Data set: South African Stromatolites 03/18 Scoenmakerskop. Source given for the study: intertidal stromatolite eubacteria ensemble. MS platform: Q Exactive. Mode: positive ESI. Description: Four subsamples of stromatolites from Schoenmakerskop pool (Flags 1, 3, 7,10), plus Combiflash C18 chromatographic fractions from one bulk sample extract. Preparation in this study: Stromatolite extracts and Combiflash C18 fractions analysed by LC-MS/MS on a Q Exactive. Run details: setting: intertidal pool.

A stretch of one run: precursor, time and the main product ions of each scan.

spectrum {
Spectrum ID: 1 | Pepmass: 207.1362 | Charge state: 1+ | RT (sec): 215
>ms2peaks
mz:207.136 int:1000
mz:165.128 int:57
mz:165.114 int:78
mz:161.096 int:115
mz:149.096 int:48
mz:148.087 int:33
mz:147.117 int:40
mz:143.086 int:50
mz:133.101 int:95
mz:119.085 int:53
mz:115.964 int:50
mz:107.085 int:38
mz:105.070 int:33
mz:79.054 int:44
}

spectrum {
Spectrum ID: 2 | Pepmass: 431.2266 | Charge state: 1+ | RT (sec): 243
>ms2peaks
mz:431.225 int:83
mz:367.228 int:1000
mz:352.204 int:61
mz:305.245 int:153
mz:304.236 int:39
mz:303.229 int:77
mz:301.187 int:23
mz:226.952 int:29
mz:158.964 int:78
mz:129.973 int:26
mz:90.977 int:92
mz:86.988 int:29
mz:85.980 int:152
}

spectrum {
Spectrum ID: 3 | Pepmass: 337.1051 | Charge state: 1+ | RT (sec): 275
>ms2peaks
mz:337.105 int:1000
mz:80.948 int:33
}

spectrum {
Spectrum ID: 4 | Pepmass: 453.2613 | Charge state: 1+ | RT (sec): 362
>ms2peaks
mz:453.262 int:1000
mz:421.235 int:85
mz:417.173 int:42
mz:415.168 int:408
mz:378.786 int:12
mz:377.193 int:51
mz:123.975 int:11
}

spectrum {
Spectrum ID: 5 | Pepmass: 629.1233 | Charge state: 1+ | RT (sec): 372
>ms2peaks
mz:606.104 int:92
mz:588.096 int:100
mz:583.091 int:1000
mz:565.082 int:580
mz:564.530 int:36
mz:555.094 int:35
mz:547.070 int:725
mz:537.084 int:104
mz:529.060 int:729
mz:519.074 int:108
}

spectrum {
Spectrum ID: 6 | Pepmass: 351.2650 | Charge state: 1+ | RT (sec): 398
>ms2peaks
mz:351.265 int:1000
mz:259.940 int:7
mz:198.881 int:6
mz:155.046 int:21
mz:143.045 int:10
mz:141.030 int:460
mz:128.034 int:14
mz:113.035 int:10
mz:95.086 int:8
mz:90.976 int:12
mz:86.975 int:6
mz:85.101 int:13
mz:79.900 int:5
mz:79.063 int:5
}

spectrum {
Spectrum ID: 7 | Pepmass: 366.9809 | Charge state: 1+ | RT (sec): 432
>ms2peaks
mz:366.981 int:493
mz:351.957 int:46
mz:332.012 int:1000
mz:316.988 int:591
mz:288.993 int:11
}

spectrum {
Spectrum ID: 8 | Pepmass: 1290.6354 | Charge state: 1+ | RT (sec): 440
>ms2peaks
mz:951.014 int:21
mz:637.305 int:1000
mz:581.243 int:766
mz:526.031 int:19
mz:525.180 int:342
mz:469.117 int:90
mz:393.087 int:168
mz:337.024 int:235
mz:297.891 int:16
mz:239.047 int:29
mz:147.117 int:44
mz:141.967 int:16
mz:91.903 int:26
mz:83.049 int:18
}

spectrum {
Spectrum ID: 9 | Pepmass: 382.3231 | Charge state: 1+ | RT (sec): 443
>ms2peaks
mz:382.323 int:91
mz:364.310 int:431
mz:349.289 int:842
mz:279.211 int:86
mz:251.179 int:774
mz:227.142 int:93
mz:224.155 int:82
mz:215.143 int:107
mz:210.140 int:106
mz:209.133 int:187
mz:201.127 int:146
mz:198.139 int:82
mz:197.133 int:1000
mz:183.117 int:91
}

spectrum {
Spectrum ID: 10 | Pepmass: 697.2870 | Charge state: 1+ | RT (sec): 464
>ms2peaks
mz:697.287 int:1000
mz:665.263 int:89
mz:638.271 int:167
mz:623.251 int:938
mz:579.259 int:139
mz:565.246 int:94
mz:503.243 int:236
mz:480.253 int:101
mz:479.244 int:55
mz:465.229 int:286
mz:453.267 int:35
mz:421.239 int:32
mz:186.805 int:30
}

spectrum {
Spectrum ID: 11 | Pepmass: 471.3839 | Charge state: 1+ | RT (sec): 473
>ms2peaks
mz:471.387 int:1000
mz:265.180 int:790
mz:247.170 int:214
mz:233.153 int:411
mz:215.144 int:598
mz:205.159 int:290
mz:191.143 int:355
mz:187.148 int:243
mz:175.112 int:153
mz:173.133 int:256
mz:121.101 int:178
mz:121.065 int:151
mz:119.086 int:201
mz:95.086 int:182
}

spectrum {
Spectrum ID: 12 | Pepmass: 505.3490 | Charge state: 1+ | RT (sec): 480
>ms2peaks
mz:505.351 int:1000
mz:438.762 int:23
mz:369.238 int:248
mz:331.267 int:25
mz:311.259 int:60
mz:251.126 int:47
mz:195.099 int:162
mz:109.102 int:21
mz:91.905 int:28
}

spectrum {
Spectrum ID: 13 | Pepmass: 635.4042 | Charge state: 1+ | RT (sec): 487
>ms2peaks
mz:348.206 int:450
mz:347.199 int:759
mz:333.183 int:204
mz:310.191 int:543
mz:295.167 int:1000
mz:268.144 int:93
mz:239.140 int:86
mz:226.952 int:150
mz:95.029 int:43
mz:91.904 int:53
mz:90.977 int:55
}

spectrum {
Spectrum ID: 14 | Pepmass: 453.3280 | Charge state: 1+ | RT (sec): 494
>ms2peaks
mz:435.325 int:843
mz:408.983 int:317
mz:299.199 int:405
mz:217.120 int:1000
mz:121.101 int:372
mz:109.101 int:355
mz:95.086 int:443
}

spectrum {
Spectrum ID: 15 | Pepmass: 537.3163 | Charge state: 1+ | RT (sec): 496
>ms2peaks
mz:537.317 int:1000
mz:526.962 int:31
mz:510.444 int:28
mz:507.309 int:43
mz:495.309 int:103
mz:477.294 int:46
mz:389.303 int:32
mz:299.305 int:29
mz:282.280 int:63
mz:238.221 int:26
mz:212.119 int:27
mz:191.068 int:32
mz:169.026 int:49
}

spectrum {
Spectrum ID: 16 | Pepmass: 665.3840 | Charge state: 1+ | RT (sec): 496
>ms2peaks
mz:665.382 int:1000
mz:573.318 int:57
mz:556.400 int:11
mz:524.476 int:16
mz:465.278 int:45
mz:453.279 int:56
mz:347.199 int:146
mz:340.200 int:31
mz:325.178 int:110
mz:295.167 int:13
mz:223.095 int:32
mz:219.100 int:21
mz:203.105 int:10
mz:163.073 int:11
}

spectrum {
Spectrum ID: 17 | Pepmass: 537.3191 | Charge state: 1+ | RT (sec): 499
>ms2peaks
mz:537.318 int:1000
mz:495.306 int:122
mz:477.298 int:81
mz:282.280 int:141
mz:281.294 int:50
mz:169.027 int:80
mz:128.954 int:52
mz:85.102 int:35
mz:83.957 int:35
}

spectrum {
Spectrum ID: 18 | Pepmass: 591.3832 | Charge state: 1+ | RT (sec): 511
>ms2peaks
mz:591.385 int:1000
mz:587.587 int:11
mz:503.590 int:10
mz:449.288 int:105
mz:359.276 int:11
mz:307.189 int:146
mz:253.144 int:23
mz:225.250 int:10
mz:123.044 int:23
mz:107.876 int:11
mz:91.904 int:13
mz:86.998 int:9
}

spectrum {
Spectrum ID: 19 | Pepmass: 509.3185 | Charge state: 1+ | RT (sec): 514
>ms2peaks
mz:509.320 int:1000
mz:477.299 int:495
mz:468.354 int:313
mz:461.288 int:31
mz:170.034 int:36
mz:79.063 int:28
}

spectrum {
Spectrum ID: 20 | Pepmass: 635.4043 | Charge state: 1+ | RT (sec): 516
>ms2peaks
mz:635.402 int:1000
mz:428.269 int:802
mz:413.246 int:522
mz:397.250 int:213
mz:321.185 int:58
mz:230.128 int:61
mz:226.953 int:102
mz:215.105 int:961
mz:203.912 int:53
mz:161.094 int:88
mz:159.869 int:59
mz:135.989 int:50
mz:91.907 int:47
mz:90.977 int:70
}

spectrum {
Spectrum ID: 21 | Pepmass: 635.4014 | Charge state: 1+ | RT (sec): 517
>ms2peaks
mz:635.401 int:1000
mz:491.732 int:37
mz:428.270 int:715
mz:413.244 int:474
mz:397.251 int:187
mz:321.182 int:48
mz:307.167 int:50
mz:233.274 int:43
mz:230.127 int:108
mz:226.952 int:94
mz:222.980 int:36
mz:215.104 int:892
mz:161.094 int:166
mz:158.965 int:87
}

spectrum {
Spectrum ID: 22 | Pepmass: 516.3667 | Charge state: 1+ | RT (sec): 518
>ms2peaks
mz:259.097 int:323
mz:241.087 int:59
mz:217.086 int:267
mz:199.076 int:52
mz:189.055 int:1000
mz:171.044 int:71
mz:159.044 int:180
mz:147.045 int:14
mz:121.101 int:17
mz:119.086 int:14
mz:109.102 int:21
mz:107.085 int:15
mz:95.085 int:32
mz:81.070 int:26
}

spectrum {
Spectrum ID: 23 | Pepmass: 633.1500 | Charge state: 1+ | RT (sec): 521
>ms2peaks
mz:633.151 int:1000
mz:451.420 int:84
mz:439.315 int:101
mz:165.127 int:99
mz:109.101 int:133
mz:95.086 int:71
mz:91.903 int:67
}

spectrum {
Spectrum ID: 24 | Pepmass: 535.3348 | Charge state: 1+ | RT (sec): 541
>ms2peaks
mz:535.336 int:1000
mz:497.395 int:69
mz:295.094 int:391
mz:237.978 int:40
mz:195.971 int:74
mz:95.086 int:41
mz:91.906 int:50
}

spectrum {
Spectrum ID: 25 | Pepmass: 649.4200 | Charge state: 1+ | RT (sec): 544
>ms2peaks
mz:649.422 int:1000
mz:495.330 int:40
mz:461.248 int:24
mz:362.221 int:118
mz:355.207 int:31
mz:347.198 int:95
mz:310.189 int:49
mz:295.167 int:110
mz:212.785 int:26
mz:145.971 int:22
mz:91.905 int:37
}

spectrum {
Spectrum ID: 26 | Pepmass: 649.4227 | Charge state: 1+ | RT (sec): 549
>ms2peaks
mz:649.424 int:584
mz:515.613 int:39
mz:362.222 int:1000
mz:361.162 int:33
mz:347.199 int:894
mz:347.158 int:60
mz:331.203 int:41
mz:310.191 int:403
mz:295.167 int:896
mz:217.750 int:34
mz:166.131 int:32
mz:161.094 int:57
mz:109.101 int:43
mz:95.085 int:34
}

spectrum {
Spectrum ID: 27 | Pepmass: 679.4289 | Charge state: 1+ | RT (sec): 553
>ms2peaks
mz:679.431 int:545
mz:573.351 int:62
mz:392.233 int:142
mz:377.209 int:208
mz:347.199 int:103
mz:340.201 int:499
mz:325.177 int:1000
mz:319.164 int:57
mz:286.156 int:81
mz:234.123 int:69
mz:219.099 int:81
mz:165.128 int:122
mz:163.073 int:123
mz:91.903 int:62
}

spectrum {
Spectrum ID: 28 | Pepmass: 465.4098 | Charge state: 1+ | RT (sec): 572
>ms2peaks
mz:465.415 int:861
mz:173.133 int:391
mz:163.148 int:436
mz:161.133 int:504
mz:149.133 int:576
mz:147.117 int:503
mz:135.117 int:739
mz:133.101 int:412
mz:123.117 int:455
mz:121.101 int:709
mz:109.101 int:991
mz:107.086 int:717
mz:95.086 int:1000
mz:81.070 int:832
}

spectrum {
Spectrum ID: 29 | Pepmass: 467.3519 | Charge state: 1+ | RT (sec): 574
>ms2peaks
mz:449.342 int:340
mz:253.123 int:238
mz:225.091 int:224
mz:213.091 int:199
mz:197.097 int:225
mz:187.076 int:1000
mz:173.060 int:202
mz:171.081 int:176
mz:123.117 int:188
mz:109.101 int:385
mz:97.101 int:211
mz:95.086 int:353
mz:83.086 int:318
mz:81.070 int:296
}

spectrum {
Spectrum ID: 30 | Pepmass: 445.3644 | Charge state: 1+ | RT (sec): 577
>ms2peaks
mz:445.366 int:1000
mz:428.254 int:111
mz:419.939 int:80
mz:202.100 int:80
mz:167.069 int:76
mz:165.092 int:153
mz:145.101 int:104
mz:134.852 int:75
mz:107.086 int:100
mz:97.101 int:87
mz:95.086 int:112
mz:93.070 int:103
mz:83.086 int:194
mz:81.070 int:137
}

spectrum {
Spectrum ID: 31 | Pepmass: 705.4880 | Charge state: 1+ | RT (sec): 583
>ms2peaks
mz:705.491 int:1000
mz:629.478 int:104
mz:418.028 int:82
mz:155.026 int:54
mz:152.043 int:47
mz:151.076 int:72
mz:107.086 int:73
mz:106.019 int:48
mz:95.085 int:115
mz:88.027 int:47
mz:82.908 int:46
}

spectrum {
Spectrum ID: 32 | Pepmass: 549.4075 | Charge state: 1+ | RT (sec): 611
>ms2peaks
mz:549.399 int:910
mz:203.143 int:550
mz:157.101 int:519
mz:147.117 int:443
mz:145.101 int:424
mz:133.101 int:468
mz:133.065 int:1000
mz:121.101 int:735
mz:119.086 int:740
mz:107.086 int:538
mz:105.070 int:425
mz:95.086 int:649
mz:93.070 int:426
mz:81.070 int:532
}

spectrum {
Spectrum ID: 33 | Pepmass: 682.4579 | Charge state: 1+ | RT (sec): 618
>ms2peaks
mz:665.432 int:100
mz:647.423 int:1000
mz:609.370 int:145
mz:591.360 int:723
mz:553.307 int:111
mz:535.298 int:364
mz:497.246 int:179
mz:479.235 int:333
mz:441.181 int:38
mz:439.205 int:53
mz:423.173 int:162
mz:383.142 int:61
mz:367.110 int:73
mz:81.070 int:32
}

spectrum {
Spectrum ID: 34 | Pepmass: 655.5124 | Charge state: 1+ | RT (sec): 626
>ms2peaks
mz:655.508 int:1000
mz:604.950 int:38
mz:529.270 int:37
mz:377.133 int:46
mz:350.432 int:32
mz:239.955 int:32
mz:237.073 int:32
mz:125.082 int:103
mz:125.071 int:36
mz:124.087 int:117
mz:81.070 int:37
}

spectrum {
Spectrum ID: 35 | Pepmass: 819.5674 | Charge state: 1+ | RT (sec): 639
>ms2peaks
mz:635.374 int:1000
mz:526.800 int:405
mz:460.112 int:341
mz:400.018 int:342
mz:300.770 int:365
mz:201.185 int:392
mz:197.154 int:348
mz:168.844 int:351
mz:127.163 int:351
mz:109.101 int:456
mz:101.023 int:360
mz:97.101 int:622
mz:91.903 int:559
mz:83.086 int:509
}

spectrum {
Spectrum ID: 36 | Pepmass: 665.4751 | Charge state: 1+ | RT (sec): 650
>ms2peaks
mz:665.476 int:186
mz:617.514 int:12
mz:429.373 int:11
mz:237.110 int:454
mz:193.120 int:1000
}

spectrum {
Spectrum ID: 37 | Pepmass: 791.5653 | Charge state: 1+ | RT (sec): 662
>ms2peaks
mz:791.565 int:1000
mz:607.376 int:78
mz:489.356 int:111
mz:325.199 int:79
mz:323.183 int:316
mz:197.081 int:55
mz:106.997 int:51
mz:97.114 int:44
mz:95.086 int:57
mz:91.906 int:81
}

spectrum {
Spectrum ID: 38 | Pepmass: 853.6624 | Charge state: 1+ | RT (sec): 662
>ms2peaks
mz:853.657 int:1000
mz:792.979 int:56
mz:644.327 int:48
mz:637.280 int:51
mz:597.412 int:149
mz:585.447 int:258
mz:513.332 int:48
mz:392.860 int:46
mz:378.353 int:43
mz:362.066 int:55
mz:354.262 int:52
mz:291.194 int:250
mz:227.229 int:45
mz:123.116 int:44
}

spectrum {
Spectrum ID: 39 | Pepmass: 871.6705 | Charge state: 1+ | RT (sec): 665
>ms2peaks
mz:871.664 int:1000
mz:696.456 int:38
mz:687.815 int:31
mz:643.457 int:122
mz:615.426 int:181
mz:593.279 int:165
mz:533.255 int:31
mz:465.249 int:31
mz:365.230 int:30
mz:349.198 int:358
mz:321.168 int:132
mz:311.992 int:30
mz:123.117 int:30
mz:91.905 int:34
}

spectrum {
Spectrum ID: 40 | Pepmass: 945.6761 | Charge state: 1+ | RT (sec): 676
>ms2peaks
mz:945.680 int:1000
mz:689.439 int:143
mz:643.455 int:196
mz:602.522 int:28
mz:389.231 int:33
mz:349.199 int:551
mz:321.167 int:71
mz:295.191 int:37
mz:277.182 int:52
mz:231.175 int:26
mz:137.060 int:125
mz:95.086 int:29
mz:81.070 int:24
mz:79.055 int:24
}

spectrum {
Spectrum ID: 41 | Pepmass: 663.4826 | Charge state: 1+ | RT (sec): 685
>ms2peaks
mz:663.492 int:1000
mz:527.404 int:174
mz:435.324 int:146
mz:121.101 int:69
mz:109.102 int:72
mz:95.086 int:67
mz:91.904 int:97
mz:81.071 int:53
}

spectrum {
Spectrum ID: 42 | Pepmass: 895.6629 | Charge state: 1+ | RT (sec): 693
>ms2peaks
mz:895.662 int:1000
mz:641.438 int:356
mz:389.231 int:45
mz:383.473 int:15
mz:349.199 int:577
mz:277.180 int:34
mz:231.175 int:14
mz:137.060 int:66
mz:135.117 int:20
mz:121.101 int:21
mz:109.102 int:17
mz:95.086 int:25
mz:91.902 int:14
mz:81.070 int:20
}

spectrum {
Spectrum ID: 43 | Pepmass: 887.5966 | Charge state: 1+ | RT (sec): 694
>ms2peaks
mz:887.591 int:1000
mz:639.421 int:140
mz:607.364 int:119
mz:570.074 int:67
mz:361.195 int:74
mz:321.168 int:608
mz:220.951 int:63
mz:91.906 int:117
mz:91.901 int:88
mz:76.966 int:53
}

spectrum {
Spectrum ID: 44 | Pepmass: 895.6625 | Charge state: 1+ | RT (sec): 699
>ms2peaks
mz:895.663 int:1000
mz:641.439 int:363
mz:389.231 int:38
mz:349.199 int:507
mz:331.188 int:14
mz:277.180 int:30
mz:137.060 int:55
mz:135.117 int:19
mz:121.101 int:18
mz:107.086 int:14
mz:95.086 int:12
mz:91.904 int:19
mz:83.086 int:17
mz:81.070 int:19
}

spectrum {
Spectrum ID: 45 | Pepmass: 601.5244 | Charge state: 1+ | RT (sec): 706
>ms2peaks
mz:601.518 int:1000
mz:583.528 int:76
mz:333.299 int:164
mz:332.295 int:161
mz:316.092 int:29
mz:315.291 int:33
mz:217.870 int:25
mz:91.903 int:44
mz:91.054 int:43
}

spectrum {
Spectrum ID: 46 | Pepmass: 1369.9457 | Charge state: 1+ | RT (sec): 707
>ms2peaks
mz:664.458 int:568
mz:663.454 int:618
mz:608.394 int:347
mz:607.489 int:24
mz:607.392 int:494
mz:552.333 int:329
mz:551.329 int:538
mz:496.270 int:539
mz:495.266 int:1000
mz:440.207 int:195
mz:439.204 int:463
mz:384.146 int:60
mz:383.141 int:203
mz:327.079 int:41
}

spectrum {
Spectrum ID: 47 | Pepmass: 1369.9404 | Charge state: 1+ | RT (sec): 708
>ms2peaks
mz:664.459 int:545
mz:663.454 int:651
mz:663.353 int:63
mz:608.394 int:408
mz:607.391 int:475
mz:552.335 int:323
mz:551.328 int:505
mz:496.269 int:433
mz:495.339 int:50
mz:495.267 int:1000
mz:440.207 int:122
mz:439.203 int:416
mz:383.141 int:167
mz:91.906 int:39
}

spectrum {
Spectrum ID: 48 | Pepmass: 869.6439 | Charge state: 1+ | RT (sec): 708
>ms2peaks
mz:869.648 int:1000
mz:615.423 int:115
mz:613.408 int:110
mz:599.429 int:12
mz:430.906 int:10
mz:349.198 int:13
mz:321.168 int:499
mz:291.157 int:16
mz:185.132 int:11
mz:137.060 int:38
mz:109.101 int:13
mz:97.101 int:14
mz:95.086 int:19
mz:81.070 int:13
}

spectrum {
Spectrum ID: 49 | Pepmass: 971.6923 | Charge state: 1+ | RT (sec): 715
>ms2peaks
mz:971.695 int:1000
mz:913.106 int:31
mz:826.146 int:37
mz:715.461 int:35
mz:665.441 int:202
mz:643.456 int:66
mz:416.489 int:29
mz:349.199 int:147
mz:321.168 int:524
mz:241.850 int:43
mz:139.947 int:29
mz:137.060 int:59
mz:93.071 int:35
mz:89.991 int:28
}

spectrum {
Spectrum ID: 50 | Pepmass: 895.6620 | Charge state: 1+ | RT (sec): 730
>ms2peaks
mz:895.663 int:1000
mz:641.440 int:151
mz:613.408 int:159
mz:361.200 int:36
mz:349.198 int:30
mz:321.167 int:601
mz:321.130 int:37
mz:249.148 int:26
mz:137.060 int:56
mz:109.102 int:36
mz:107.086 int:25
mz:95.085 int:29
mz:83.086 int:25
mz:81.070 int:28
}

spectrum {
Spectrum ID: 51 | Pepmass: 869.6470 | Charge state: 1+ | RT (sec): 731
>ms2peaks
mz:869.648 int:1000
mz:641.440 int:14
mz:615.424 int:138
mz:613.408 int:192
mz:361.199 int:49
mz:321.168 int:626
mz:303.158 int:14
mz:267.161 int:31
mz:249.149 int:34
mz:137.060 int:59
mz:109.101 int:17
mz:95.086 int:25
mz:83.086 int:13
mz:81.070 int:23
}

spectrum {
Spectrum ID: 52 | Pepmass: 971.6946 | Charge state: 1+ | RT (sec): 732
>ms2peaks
mz:971.695 int:1000
mz:665.439 int:462
mz:361.198 int:56
mz:321.167 int:800
mz:267.160 int:25
mz:249.149 int:41
mz:137.060 int:95
mz:124.087 int:36
mz:107.086 int:36
mz:95.086 int:26
mz:93.070 int:41
mz:91.905 int:21
mz:81.070 int:32
mz:79.054 int:38
}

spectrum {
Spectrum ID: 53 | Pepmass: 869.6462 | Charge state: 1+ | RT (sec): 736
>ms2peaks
mz:869.648 int:1000
mz:623.642 int:15
mz:615.424 int:157
mz:613.407 int:184
mz:361.200 int:38
mz:321.167 int:520
mz:267.159 int:20
mz:249.149 int:22
mz:137.060 int:52
mz:107.086 int:18
mz:95.086 int:29
mz:91.906 int:24
mz:91.902 int:15
mz:81.070 int:22
}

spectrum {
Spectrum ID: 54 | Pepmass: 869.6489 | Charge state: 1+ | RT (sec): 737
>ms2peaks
mz:869.648 int:1000
mz:664.792 int:17
mz:647.455 int:18
mz:615.423 int:105
mz:613.408 int:144
mz:591.264 int:28
mz:321.168 int:482
mz:307.188 int:18
mz:249.148 int:34
mz:137.060 int:34
mz:109.101 int:18
mz:95.086 int:37
mz:91.905 int:38
mz:83.086 int:20
}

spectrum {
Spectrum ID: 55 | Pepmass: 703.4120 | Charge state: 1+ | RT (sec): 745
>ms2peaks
mz:587.466 int:30
mz:582.904 int:18
mz:567.436 int:774
mz:560.323 int:20
mz:344.862 int:17
mz:341.243 int:1000
mz:295.717 int:19
mz:271.165 int:94
mz:237.238 int:19
mz:222.056 int:17
mz:86.102 int:16
}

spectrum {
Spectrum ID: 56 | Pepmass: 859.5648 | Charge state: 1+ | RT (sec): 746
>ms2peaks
mz:859.567 int:859
mz:827.547 int:60
mz:581.276 int:1000
mz:580.268 int:265
mz:553.282 int:431
mz:552.277 int:45
mz:551.271 int:37
mz:550.257 int:56
mz:549.250 int:603
mz:521.258 int:82
mz:503.246 int:37
mz:477.267 int:59
mz:476.222 int:92
mz:91.903 int:58
}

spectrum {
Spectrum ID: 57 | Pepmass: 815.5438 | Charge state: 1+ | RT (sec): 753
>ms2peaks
mz:815.542 int:370
mz:537.250 int:1000
mz:536.242 int:163
mz:509.256 int:144
mz:508.247 int:16
mz:491.245 int:33
mz:481.257 int:18
mz:463.209 int:47
mz:449.196 int:44
mz:437.235 int:17
mz:435.214 int:33
mz:421.202 int:18
mz:95.085 int:25
mz:91.904 int:17
}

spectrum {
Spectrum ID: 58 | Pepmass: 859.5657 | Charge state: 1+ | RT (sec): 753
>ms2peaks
mz:859.565 int:950
mz:648.644 int:47
mz:581.278 int:1000
mz:580.264 int:303
mz:553.281 int:596
mz:550.256 int:139
mz:549.251 int:608
mz:521.254 int:272
mz:503.242 int:100
mz:477.268 int:52
mz:476.218 int:100
mz:197.080 int:63
mz:95.086 int:60
mz:91.905 int:104
}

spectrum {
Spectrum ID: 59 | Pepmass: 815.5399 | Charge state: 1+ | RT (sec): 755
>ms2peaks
mz:815.539 int:429
mz:537.250 int:1000
mz:536.242 int:165
mz:521.220 int:19
mz:519.233 int:18
mz:509.254 int:131
mz:463.213 int:33
mz:449.199 int:35
mz:437.237 int:23
mz:435.221 int:34
mz:95.086 int:18
mz:91.904 int:35
mz:83.086 int:19
mz:81.070 int:23
}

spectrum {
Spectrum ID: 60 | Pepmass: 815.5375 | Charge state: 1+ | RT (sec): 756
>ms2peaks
mz:815.539 int:400
mz:789.642 int:23
mz:567.209 int:24
mz:537.250 int:1000
mz:536.241 int:177
mz:509.253 int:128
mz:481.260 int:25
mz:463.212 int:53
mz:449.199 int:23
mz:435.218 int:34
mz:429.177 int:22
mz:121.101 int:36
mz:109.101 int:26
mz:81.070 int:39
}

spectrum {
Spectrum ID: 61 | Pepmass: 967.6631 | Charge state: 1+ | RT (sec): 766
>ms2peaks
mz:967.663 int:1000
mz:842.852 int:51
mz:665.440 int:267
mz:661.410 int:238
mz:561.864 int:41
mz:361.199 int:77
mz:321.168 int:999
mz:137.060 int:132
mz:124.087 int:46
mz:121.101 int:41
mz:93.070 int:79
mz:91.905 int:57
mz:91.054 int:39
mz:79.054 int:48
}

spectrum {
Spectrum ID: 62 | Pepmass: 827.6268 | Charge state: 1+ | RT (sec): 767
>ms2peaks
mz:827.632 int:1000
mz:599.426 int:59
mz:559.436 int:64
mz:557.417 int:59
mz:555.437 int:107
mz:554.885 int:32
mz:535.274 int:32
mz:496.453 int:27
mz:329.242 int:36
mz:321.167 int:65
mz:301.210 int:56
mz:291.194 int:109
mz:95.085 int:65
mz:91.905 int:59
}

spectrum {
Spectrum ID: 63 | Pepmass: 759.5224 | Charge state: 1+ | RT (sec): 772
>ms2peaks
mz:759.517 int:1000
mz:731.526 int:33
mz:555.437 int:137
mz:535.267 int:103
mz:517.259 int:24
mz:507.274 int:21
mz:461.231 int:22
mz:447.217 int:38
mz:435.253 int:47
mz:329.243 int:34
mz:301.212 int:95
mz:232.182 int:18
mz:121.037 int:13
mz:119.987 int:13
}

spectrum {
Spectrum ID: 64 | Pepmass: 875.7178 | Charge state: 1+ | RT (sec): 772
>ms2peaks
mz:875.716 int:1000
mz:647.739 int:51
mz:619.473 int:74
mz:597.488 int:141
mz:595.475 int:97
mz:366.806 int:48
mz:276.791 int:46
mz:121.102 int:46
mz:119.086 int:55
mz:109.101 int:73
mz:95.086 int:115
mz:93.070 int:75
mz:83.086 int:52
mz:81.070 int:114
}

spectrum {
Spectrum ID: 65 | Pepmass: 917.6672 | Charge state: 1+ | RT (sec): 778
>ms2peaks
mz:917.663 int:1000
mz:894.242 int:32
mz:805.490 int:42
mz:758.004 int:33
mz:639.284 int:84
mz:580.532 int:35
mz:552.273 int:124
mz:551.265 int:462
mz:479.251 int:43
mz:321.168 int:116
mz:267.160 int:43
mz:228.109 int:30
mz:137.059 int:50
mz:91.904 int:54
}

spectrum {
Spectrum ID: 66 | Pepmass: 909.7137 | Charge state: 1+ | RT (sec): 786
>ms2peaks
mz:909.708 int:1000
mz:827.633 int:75
mz:705.426 int:67
mz:655.489 int:119
mz:653.475 int:93
mz:614.130 int:63
mz:569.452 int:164
mz:514.234 int:59
mz:361.235 int:53
mz:329.208 int:136
mz:321.169 int:80
mz:301.211 int:76
mz:95.086 int:87
mz:83.086 int:58
}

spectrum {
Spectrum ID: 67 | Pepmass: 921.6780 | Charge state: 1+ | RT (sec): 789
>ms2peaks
mz:921.679 int:1000
mz:665.439 int:123
mz:615.424 int:169
mz:321.168 int:577
mz:291.157 int:18
mz:267.159 int:21
mz:163.904 int:11
mz:137.060 int:37
mz:135.116 int:13
mz:109.101 int:13
mz:95.085 int:20
mz:91.902 int:19
mz:81.070 int:14
mz:79.055 int:14
}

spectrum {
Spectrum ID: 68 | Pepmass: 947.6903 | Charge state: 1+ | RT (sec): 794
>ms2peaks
mz:947.694 int:1000
mz:691.454 int:84
mz:643.457 int:120
mz:477.055 int:40
mz:349.199 int:389
mz:321.168 int:102
mz:286.129 int:47
mz:151.168 int:37
mz:137.059 int:36
mz:109.102 int:51
mz:95.086 int:36
}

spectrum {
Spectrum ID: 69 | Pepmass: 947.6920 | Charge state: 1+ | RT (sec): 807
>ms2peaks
mz:947.696 int:1000
mz:665.438 int:196
mz:641.442 int:186
mz:519.959 int:35
mz:377.037 int:33
mz:361.201 int:51
mz:354.400 int:37
mz:321.204 int:38
mz:321.168 int:682
mz:293.007 int:32
mz:226.969 int:32
mz:137.059 int:56
mz:93.070 int:48
mz:91.905 int:73
}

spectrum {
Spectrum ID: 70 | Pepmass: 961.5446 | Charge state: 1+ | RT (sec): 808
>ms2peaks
mz:915.533 int:48
mz:893.555 int:185
mz:619.231 int:31
mz:615.259 int:70
mz:605.214 int:24
mz:561.226 int:189
mz:560.219 int:24
mz:539.242 int:1000
mz:510.208 int:22
mz:238.076 int:16
mz:134.033 int:15
mz:93.878 int:15
}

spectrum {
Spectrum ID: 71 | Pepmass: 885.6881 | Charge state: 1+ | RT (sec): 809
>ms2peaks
mz:885.687 int:1000
mz:825.534 int:38
mz:629.440 int:109
mz:617.477 int:117
mz:607.259 int:56
mz:589.725 int:41
mz:585.453 int:76
mz:323.219 int:108
mz:321.169 int:37
mz:291.194 int:58
mz:246.844 int:38
mz:109.101 int:43
mz:99.081 int:36
mz:95.086 int:41
}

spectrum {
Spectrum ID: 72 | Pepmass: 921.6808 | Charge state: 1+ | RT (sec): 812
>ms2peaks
mz:921.680 int:1000
mz:665.438 int:260
mz:615.424 int:153
mz:554.244 int:19
mz:361.199 int:63
mz:321.168 int:654
mz:267.160 int:33
mz:249.150 int:34
mz:137.060 int:55
mz:109.101 int:19
mz:107.085 int:19
mz:95.086 int:21
mz:93.070 int:20
mz:79.055 int:27
}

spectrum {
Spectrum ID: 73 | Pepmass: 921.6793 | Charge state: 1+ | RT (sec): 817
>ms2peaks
mz:921.680 int:1000
mz:665.439 int:251
mz:615.424 int:146
mz:361.199 int:66
mz:321.168 int:694
mz:303.158 int:16
mz:267.160 int:29
mz:249.150 int:27
mz:137.060 int:80
mz:107.086 int:23
mz:95.086 int:26
mz:93.070 int:27
mz:81.070 int:31
mz:79.055 int:17
}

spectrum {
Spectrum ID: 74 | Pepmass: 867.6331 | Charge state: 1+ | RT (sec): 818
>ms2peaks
mz:867.633 int:1000
mz:805.670 int:95
mz:613.407 int:280
mz:429.454 int:19
mz:361.198 int:47
mz:321.168 int:558
mz:267.160 int:26
mz:249.148 int:39
mz:137.060 int:59
mz:135.117 int:18
mz:107.086 int:23
mz:95.086 int:20
mz:93.070 int:20
mz:81.070 int:38
}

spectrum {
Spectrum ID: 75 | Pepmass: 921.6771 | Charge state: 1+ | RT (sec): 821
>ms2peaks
mz:921.680 int:1000
mz:771.370 int:25
mz:677.322 int:25
mz:665.442 int:212
mz:615.426 int:175
mz:361.201 int:51
mz:321.168 int:664
mz:259.194 int:24
mz:249.149 int:30
mz:203.144 int:35
mz:137.059 int:110
mz:98.979 int:24
mz:91.903 int:48
mz:81.070 int:28
}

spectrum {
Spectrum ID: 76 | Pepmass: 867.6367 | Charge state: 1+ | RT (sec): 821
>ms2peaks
mz:867.635 int:1000
mz:805.665 int:118
mz:770.154 int:47
mz:613.407 int:220
mz:540.156 int:34
mz:321.168 int:384
mz:137.060 int:67
mz:132.174 int:35
mz:110.151 int:36
mz:79.903 int:29
}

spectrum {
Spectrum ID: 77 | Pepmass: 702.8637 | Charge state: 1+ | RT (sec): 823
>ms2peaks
mz:430.915 int:63
mz:362.927 int:245
mz:294.939 int:46
mz:226.952 int:1000
mz:216.924 int:11
mz:158.964 int:435
mz:90.977 int:341
}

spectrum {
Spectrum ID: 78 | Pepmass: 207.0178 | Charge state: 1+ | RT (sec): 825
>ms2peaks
mz:207.017 int:20
mz:184.002 int:155
mz:165.991 int:82
mz:165.114 int:17
mz:156.991 int:94
mz:148.087 int:10
mz:142.975 int:16
mz:138.980 int:20
mz:133.975 int:388
mz:116.972 int:72
mz:115.964 int:1000
mz:102.956 int:13
mz:84.946 int:10
}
